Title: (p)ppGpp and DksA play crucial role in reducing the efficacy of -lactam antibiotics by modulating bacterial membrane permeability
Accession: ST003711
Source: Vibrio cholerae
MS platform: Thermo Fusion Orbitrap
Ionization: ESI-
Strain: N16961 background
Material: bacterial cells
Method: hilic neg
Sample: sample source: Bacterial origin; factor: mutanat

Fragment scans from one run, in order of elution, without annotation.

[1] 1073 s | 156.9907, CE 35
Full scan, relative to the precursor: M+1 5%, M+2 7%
ProductMz;Height
59.0135;100.0

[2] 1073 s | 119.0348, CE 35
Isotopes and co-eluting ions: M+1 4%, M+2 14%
ProductMz;Height
59.0135;100.0

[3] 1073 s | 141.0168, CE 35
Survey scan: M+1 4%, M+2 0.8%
ProductMz;Height
59.0135;100.0
78.9185;1.0

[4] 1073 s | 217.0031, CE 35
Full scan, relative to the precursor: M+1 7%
ProductMz;Height
59.0135;100.0
174.9924;25.4
217.0027;6.6
98.9530;4.7

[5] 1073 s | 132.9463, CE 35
ProductMz;Height
59.0136;100.0
112.0311;18.9
54.0554;15.7
58.9441;14.8

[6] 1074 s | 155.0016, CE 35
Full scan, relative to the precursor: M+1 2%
ProductMz;Height
59.0135;100.0
76.9695;2.1

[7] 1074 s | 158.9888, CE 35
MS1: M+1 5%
ProductMz;Height
59.0135;100.0
61.0175;6.4
60.0168;3.4
100.0062;2.0
61.0091;1.8
81.0482;1.8
61.0192;1.7
62.9676;1.6
108.9603;1.6

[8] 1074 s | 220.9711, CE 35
ProductMz;Height
59.0134;100.0
166.9834;44.8
85.0506;36.5
102.9875;35.1

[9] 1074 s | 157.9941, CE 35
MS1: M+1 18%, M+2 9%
ProductMz;Height
59.0135;100.0
60.0169;29.2
149.9903;2.7
58.0192;1.9
80.9674;1.9

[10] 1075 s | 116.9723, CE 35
ProductMz;Height
59.0135;100.0
73.0290;81.1
99.9253;62.2
75.0082;53.5
109.9198;49.2
57.9276;47.7
92.9639;45.1
74.0643;42.6

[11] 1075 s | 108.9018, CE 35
ProductMz;Height
83.4482;100.0
84.1905;93.7
67.4178;90.6
91.5642;82.9
67.4159;82.8
60.5336;81.2
70.9936;81.2
78.1386;79.2
54.7366;78.4
51.7490;77.9
63.1915;76.8
104.3786;75.1
57.0655;73.9
89.4816;73.2
76.7880;73.2
75.0496;70.0

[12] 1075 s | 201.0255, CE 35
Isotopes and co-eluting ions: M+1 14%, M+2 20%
ProductMz;Height
59.0135;100.0
54.9056;11.0
149.9344;10.7
64.0124;9.8
121.1635;9.5
